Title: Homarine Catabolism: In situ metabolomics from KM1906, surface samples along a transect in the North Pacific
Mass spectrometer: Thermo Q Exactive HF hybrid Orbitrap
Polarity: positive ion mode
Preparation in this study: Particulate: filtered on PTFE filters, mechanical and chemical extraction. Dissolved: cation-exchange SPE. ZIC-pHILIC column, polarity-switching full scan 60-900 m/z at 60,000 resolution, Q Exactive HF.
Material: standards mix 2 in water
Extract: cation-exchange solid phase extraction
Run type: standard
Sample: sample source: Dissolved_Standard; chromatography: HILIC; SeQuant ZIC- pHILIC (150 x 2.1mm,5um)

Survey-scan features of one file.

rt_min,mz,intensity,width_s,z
2.73,241.133,4.1e4,17,-
2.73,258.207,3.9e4,5,-
2.74,273.254,8.3e4,24,-
2.74,233.040,3.9e4,26,-
2.74,297.243,3.3e4,7,-
2.74,663.455,3.3e4,17,-
2.74,68.050,3.2e4,17,-
2.74,334.311,3.0e4,21,-
2.74,211.108,3.0e4,18,-
2.74,275.278,2.4e4,23,-
2.76,288.290,5.4e4,27,-
2.76,99.056,4.4e4,28,-
2.76,89.060,3.3e4,29,-
2.76,223.978,3.2e4,22,-
2.76,243.207,3.1e4,7,-
2.76,218.212,2.9e4,6,-
2.76,104.037,2.9e4,19,-
2.76,153.091,2.8e4,12,-
2.76,188.948,2.6e4,15,-
2.78,128.144,2.9e4,10,-
2.78,140.986,2.8e4,19,-
2.79,708.513,6.5e4,34,-
2.79,158.165,3.8e4,30,-
2.79,60.058,3.3e4,10,-
2.79,332.280,2.6e4,9,-
2.81,131.163,3.7e4,17,-
2.81,151.112,2.9e4,15,-
2.81,239.148,2.6e4,16,-
2.84,205.086,3.0e4,13,-
2.85,226.054,3.7e4,27,-
2.85,111.056,3.7e4,32,-
2.85,164.137,3.3e4,26,-
2.87,65.027,3.2e4,8,-
2.87,216.980,3.2e4,13,-
2.87,166.050,2.5e4,11,-
2.88,367.095,6.2e4,29,-
2.90,366.374,3.3e4,23,-
2.90,284.295,3.3e4,24,-
2.90,123.081,2.7e4,5,-
2.90,211.097,2.5e4,11,-
